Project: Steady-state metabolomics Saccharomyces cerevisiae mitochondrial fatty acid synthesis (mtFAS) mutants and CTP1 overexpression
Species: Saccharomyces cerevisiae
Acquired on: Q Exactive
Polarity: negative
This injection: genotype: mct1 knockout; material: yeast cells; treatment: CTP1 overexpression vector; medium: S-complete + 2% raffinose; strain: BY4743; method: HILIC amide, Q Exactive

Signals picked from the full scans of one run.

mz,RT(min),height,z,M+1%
506.204,1.92,2.0e6,-,-
416.302,1.92,1.3e6,-,-
448.174,1.92,5.4e6,-,-
227.029,1.92,3.0e6,-,-
293.039,1.92,1.7e6,-,-
275.165,1.92,1.5e6,-,-
295.228,1.93,9.2e6,-,-
82.030,1.93,4.3e6,-,-
419.302,1.93,2.7e6,-,-
91.056,1.93,1.7e6,-,-
239.121,1.94,3.0e6,-,-
613.374,1.94,2.3e6,1,48
126.905,1.94,4.9e6,-,-
82.041,1.94,4.4e6,-,-
185.071,1.94,1.4e6,-,-
171.032,1.95,1.9e6,-,-
90.013,1.95,1.8e6,-,-
145.040,1.95,1.3e6,-,-
147.032,1.95,5.8e6,-,-
513.122,1.95,3.6e6,-,-
449.183,1.95,3.1e6,-,-
189.042,1.95,1.9e6,-,-
296.231,1.95,1.7e6,-,-
436.971,1.95,1.6e6,-,-
215.069,1.95,1.5e6,-,-
156.032,1.96,1.6e6,-,-
136.016,1.96,1.6e6,-,-
91.013,1.96,1.3e6,-,-
165.041,1.96,2.1e6,-,-
122.056,1.96,1.5e6,-,-
325.239,1.96,1.4e6,-,-
187.134,1.97,5.4e6,-,-
284.223,1.97,3.0e6,-,-
323.223,1.97,2.9e6,-,-
283.107,1.97,2.4e6,-,-
457.151,1.97,2.3e6,-,-
447.206,1.97,2.1e6,-,-
429.301,1.97,1.8e6,-,-
279.111,1.97,1.6e6,-,-
197.022,1.97,1.5e6,-,-
220.147,1.97,1.4e6,-,-
262.085,1.97,1.3e6,-,-
267.093,1.97,1.6e6,-,-
129.034,1.97,1.7e6,-,-
175.026,1.97,1.3e6,-,-
218.068,1.97,1.3e6,-,-
365.164,1.98,6.5e6,-,-
326.093,1.98,5.9e6,1,21
337.169,1.98,5.1e6,-,-
227.105,1.98,4.5e6,-,-
358.993,1.98,4.3e6,-,-
323.153,1.98,3.6e6,-,-
150.031,1.98,3.2e6,-,-
135.046,1.98,3.1e6,-,-
385.146,1.98,3.0e6,-,-
367.180,1.98,2.1e6,-,-
476.201,1.98,1.8e6,-,-
241.121,1.98,1.7e6,-,-
246.100,1.98,1.4e6,-,-
282.104,1.98,1.0e7,-,-
129.056,1.98,6.3e6,-,-
489.213,1.98,3.0e6,-,-
404.257,1.98,2.7e6,-,-
441.338,1.98,2.6e6,1,44
307.022,1.98,1.3e6,-,-
223.061,1.99,7.8e6,1,10
173.119,1.99,6.8e6,-,-
343.285,1.99,1.5e6,-,-
179.072,1.99,3.2e6,-,-
155.037,2.00,6.7e6,-,-
120.021,2.00,6.0e6,-,-
299.026,2.00,5.9e6,1,16
141.021,2.00,3.6e6,-,-
99.020,2.00,3.5e6,-,-
97.005,2.00,2.5e6,-,-
132.040,2.00,2.3e6,-,-
255.197,2.00,2.2e6,-,-
96.009,2.00,2.1e6,-,-
91.034,2.00,2.0e6,-,-
124.016,2.00,2.0e6,-,-
102.010,2.00,1.7e6,-,-
198.042,2.00,1.6e6,-,-
94.005,2.00,1.6e6,-,-
82.041,2.01,6.0e6,-,-
158.047,2.01,5.8e6,-,-
135.032,2.01,3.4e6,-,-
81.046,2.01,3.4e6,-,-
121.029,2.01,3.3e6,-,-
131.041,2.01,2.8e6,-,-
176.998,2.01,2.0e6,-,-
119.049,2.01,1.8e6,-,-
239.069,2.01,1.6e6,-,-
173.066,2.01,1.6e6,-,-
134.056,2.01,1.3e6,-,-
106.045,2.01,2.2e6,-,-
133.016,2.01,1.7e6,-,-
121.056,2.01,1.7e6,-,-
209.058,2.01,1.3e6,-,-
171.139,2.02,5.2e6,-,-
285.244,2.02,4.2e6,1,26
